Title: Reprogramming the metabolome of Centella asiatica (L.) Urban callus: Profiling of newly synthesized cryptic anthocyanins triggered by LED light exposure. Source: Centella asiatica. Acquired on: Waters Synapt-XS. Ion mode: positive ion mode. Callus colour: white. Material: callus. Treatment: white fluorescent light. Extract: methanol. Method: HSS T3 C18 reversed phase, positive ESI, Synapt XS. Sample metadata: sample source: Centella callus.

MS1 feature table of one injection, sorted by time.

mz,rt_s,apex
424.992,41,2.8e2
328.011,41,2.4e2
400.971,41,6.8e2
269.036,41,4.1e2
332.999,41,3.5e2
288.984,41,3.0e2
403.974,41,2.5e2
202.986,41,7.6e2
416.952,41,6.9e2
305.998,41,3.8e2
418.951,41,3.3e2
287.984,41,3.0e2
530.935,41,2.3e2
371.988,42,7.4e2
246.018,42,6.9e2
201.990,42,6.6e2
330.957,42,4.6e2
350.969,42,4.3e2
402.969,42,4.3e2
306.991,42,4.1e2
171.062,42,3.0e2
175.039,42,2.4e2
169.060,42,7.5e2
304.993,42,6.8e2
171.059,42,3.7e2
401.976,42,3.4e2
372.984,42,2.6e2
425.990,42,2.5e2
441.964,42,2.3e2
186.040,42,2.2e2
221.999,42,4.4e2
305.992,42,3.6e2
439.966,42,3.5e2
268.038,42,7.5e2
174.039,42,6.7e2
222.003,42,3.9e2
332.990,42,3.4e2
373.990,42,2.6e2
403.962,42,2.5e2
557.909,42,2.1e2
460.927,43,5.3e2
556.905,43,3.4e2
320.972,43,2.6e2
462.934,43,2.5e2
192.079,43,2.3e2
279.119,43,2.1e2
349.969,43,3.6e2
325.980,43,2.4e2
371.950,43,2.2e2
353.975,43,4.1e2
302.961,43,3.9e2
442.908,43,3.7e2
262.976,43,2.3e2
254.992,43,2.5e2
462.926,43,2.5e2
286.989,43,2.4e2
198.954,44,7.0e2
476.904,44,5.6e2
398.938,44,3.6e2
590.896,44,3.2e2
483.950,44,2.9e2
279.114,44,2.4e2
387.967,44,7.6e2
144.008,44,5.1e2
385.933,44,5.0e2
483.942,44,3.1e2
572.888,44,2.6e2
432.444,44,2.5e2
494.922,44,2.2e2
432.933,44,2.1e2
259.957,44,2.9e2
171.020,44,2.7e2
366.948,44,2.1e2
380.928,44,7.7e2
369.954,44,6.6e2
499.923,44,4.6e2
442.918,44,3.9e2
268.970,44,3.5e2
492.882,44,2.6e2
277.971,44,2.2e2
190.019,44,8.0e2
270.941,44,7.7e2
304.986,44,5.3e2
403.947,44,5.1e2
261.995,44,3.5e2
297.993,44,3.2e2
281.964,44,3.0e2
154.017,44,3.0e2
478.942,44,2.4e2
348.932,44,2.1e2
140.973,45,7.8e2
362.914,45,6.0e2
274.977,45,5.4e2
311.972,45,5.0e2
281.968,45,3.5e2
283.963,45,3.5e2
208.059,45,3.3e2
213.037,45,2.9e2
265.939,45,2.8e2
402.952,45,2.2e2
147.125,45,6.4e2
306.988,45,3.1e2
349.974,45,2.7e2
190.998,45,2.5e2
285.959,45,2.2e2
300.938,45,3.9e2
350.917,45,3.3e2
252.903,46,4.9e2
413.117,46,3.2e2
306.917,46,2.6e2
388.885,46,7.9e2
472.853,46,6.0e2
456.880,46,4.9e2
404.865,46,4.5e2
488.831,46,3.6e2
474.859,46,2.6e2
156.055,46,2.6e2
207.067,46,2.2e2
348.848,46,8.0e2
584.782,46,3.9e2
282.853,46,2.9e2
180.067,46,2.6e2
434.814,46,2.5e2
432.816,47,7.8e2
516.782,47,6.5e2
296.829,47,5.9e2
264.878,47,5.6e2
380.798,47,4.7e2
416.842,47,4.2e2
198.884,47,3.9e2
366.820,47,3.6e2
518.783,47,3.3e2
332.873,47,3.1e2
464.767,47,2.9e2
298.829,47,2.3e2
616.723,47,3.0e2
670.740,47,2.4e2
382.793,47,2.4e2
512.825,47,7.5e2
428.857,47,5.4e2
662.795,47,4.0e2
394.903,47,3.8e2
344.887,47,3.6e2
460.811,47,3.4e2
646.824,47,2.7e2
412.880,47,2.4e2
580.819,47,2.2e2
458.810,47,7.3e2
578.818,47,6.9e2
360.862,47,6.3e2
528.800,47,6.2e2
444.831,47,6.0e2
260.919,47,5.2e2
610.772,47,3.8e2
678.763,47,3.5e2
460.804,47,3.5e2
496.848,47,3.4e2
596.792,47,3.2e2
562.842,47,3.1e2
746.758,47,2.6e2
646.809,47,2.5e2
594.794,48,7.4e2
374.839,48,6.7e2
326.913,48,6.5e2
542.776,48,4.8e2
223.043,48,3.4e2
294.869,48,3.3e2
602.771,48,2.5e2
376.838,48,2.5e2
680.762,48,2.2e2
500.816,48,4.6e2
434.822,48,2.6e2
296.837,48,7.1e2
516.791,48,7.1e2
380.805,48,5.5e2
616.738,48,4.0e2
192.928,48,3.6e2
180.919,48,3.5e2
668.744,48,3.3e2
366.831,48,3.1e2
382.808,48,2.3e2
700.707,48,2.2e2
756.707,48,2.2e2
532.760,48,4.9e2
198.894,48,3.0e2
416.807,48,2.6e2
350.848,48,2.3e2
400.840,48,2.3e2
416.835,49,4.0e2
522.748,49,2.6e2
502.801,49,2.6e2
438.777,49,2.5e2
450.801,49,2.2e2
350.831,49,2.7e2
216.034,49,6.4e2
403.013,49,5.6e2
219.101,49,7.7e2
324.991,49,4.1e2
418.984,49,4.0e2
303.069,49,2.7e2
196.065,49,5.2e2
309.016,49,3.2e2
208.990,50,4.9e2
193.015,50,3.7e2
178.073,50,3.4e2
219.042,50,2.3e2
145.157,50,5.6e2
349.035,50,3.9e2
333.062,50,2.6e2
292.221,50,5.3e2
311.078,50,3.7e2
102.062,50,3.0e2
157.121,50,2.5e2
222.047,50,4.4e2
262.159,50,3.5e2
343.193,50,3.5e2
358.218,50,2.3e2
266.182,50,2.2e2
315.144,51,4.4e2
331.119,51,4.0e2
225.001,51,2.8e2
191.056,51,2.7e2
342.975,51,2.4e2
305.018,51,2.2e2
323.967,51,6.8e2
307.988,51,6.3e2
337.201,51,5.6e2
320.993,51,2.9e2
151.059,51,2.8e2
279.114,51,3.8e2
369.093,51,2.4e2
369.081,51,2.8e2
104.115,52,8.0e2
286.981,52,3.9e2
309.052,52,4.0e2
170.057,52,3.2e2
249.022,52,2.8e2
233.043,52,2.3e2
309.081,52,5.5e2
173.106,52,3.3e2
186.033,52,3.2e2
395.093,52,2.7e2
309.047,53,3.3e2
177.077,53,4.4e2
285.037,53,4.6e2
215.035,53,7.1e2
247.078,53,6.5e2
299.017,53,2.8e2
290.170,53,2.2e2
399.178,54,6.6e2
216.152,54,6.2e2
225.117,54,3.2e2
199.061,54,3.1e2
244.099,54,2.8e2
446.135,54,2.5e2
322.993,54,2.1e2
296.092,54,3.1e2
462.112,54,2.4e2
405.042,54,2.2e2
252.130,54,7.0e2
293.108,54,2.3e2
189.177,54,2.2e2
340.043,54,3.4e2
235.098,54,3.0e2
395.096,54,2.6e2
399.130,54,2.3e2
191.054,54,2.1e2
166.068,54,5.8e2
246.202,54,5.6e2
243.166,54,4.7e2
277.054,54,4.0e2
158.105,54,2.9e2
290.602,55,5.6e2
210.115,55,4.6e2
297.116,55,4.1e2
305.105,55,4.0e2
301.071,55,3.0e2
384.144,55,2.5e2
292.222,55,6.0e2
309.155,55,5.6e2
307.128,55,4.7e2
247.075,55,2.9e2
182.064,55,2.5e2
522.241,55,2.4e2
522.253,55,2.3e2
284.110,55,2.2e2
543.177,55,6.4e2
192.071,55,4.7e2
247.104,55,4.6e2
284.099,55,3.0e2
156.056,55,3.0e2
145.061,55,6.3e2
283.110,55,4.9e2
229.089,55,3.6e2
405.048,55,3.0e2
241.091,55,2.5e2
223.077,56,4.8e2
189.174,56,3.4e2
239.092,56,3.0e2
605.065,56,2.9e2
163.073,56,7.3e2
363.120,56,4.4e2
462.113,56,3.5e2
228.127,56,3.2e2
358.163,56,3.1e2
557.156,56,2.9e2
225.143,56,2.7e2
164.088,56,7.1e2
397.107,56,3.6e2
265.137,56,2.9e2
445.122,56,2.5e2
393.168,57,3.2e2
441.167,57,6.0e2
457.145,57,3.8e2
409.149,57,2.8e2
280.109,58,7.0e2
381.229,58,6.8e2
218.084,58,3.6e2
405.202,58,3.3e2
245.133,58,3.7e2
279.117,58,3.2e2
695.320,58,2.4e2
144.079,58,2.3e2
266.147,58,7.3e2
555.250,58,2.1e2
247.161,59,5.7e2
346.039,59,4.8e2
230.136,59,2.9e2
434.219,59,4.2e2
533.257,59,2.8e2
707.268,59,6.9e2
337.188,59,6.2e2
272.110,59,6.0e2
388.214,59,4.1e2
384.111,59,3.7e2
362.184,59,3.0e2
355.201,59,2.6e2
289.116,59,7.6e2
271.102,59,4.8e2
224.133,59,5.8e2
288.131,59,3.8e2
687.230,59,3.1e2
294.122,59,3.0e2
148.109,59,2.6e2
247.102,59,2.4e2
331.180,59,2.4e2
649.274,59,2.3e2
671.258,59,2.2e2
689.260,59,2.1e2
205.135,60,7.8e2
347.128,60,4.4e2
256.116,60,3.1e2
373.200,60,2.7e2
232.148,60,3.2e2
372.219,60,2.6e2
263.109,60,4.6e2
343.197,60,2.6e2
188.142,60,2.4e2
256.147,60,2.2e2
275.158,60,6.3e2
705.243,60,5.2e2
330.119,60,5.0e2
400.213,60,4.8e2
416.252,60,2.3e2
244.111,60,2.2e2
523.255,60,2.2e2
284.120,61,3.3e2
215.156,61,2.8e2
320.169,61,2.4e2
286.179,61,3.4e2
194.062,61,2.4e2
696.283,61,5.8e2
194.134,61,4.6e2
405.213,61,4.1e2
454.184,61,3.8e2
704.777,61,2.9e2
533.702,61,2.8e2
229.170,61,2.3e2
436.178,61,2.2e2
723.257,62,6.9e2
489.235,62,4.4e2
867.349,62,2.7e2
708.306,62,2.6e2
867.371,62,2.5e2
875.361,62,2.2e2
176.133,62,7.0e2
448.205,62,6.5e2
696.789,62,3.6e2
231.117,62,3.0e2
545.176,62,2.1e2
704.274,62,4.7e2
362.183,62,4.7e2
198.113,62,3.9e2
216.104,62,3.2e2
284.123,62,2.8e2
192.048,62,2.5e2
708.264,62,2.2e2
189.151,63,4.4e2
343.146,63,3.5e2
455.156,63,3.0e2
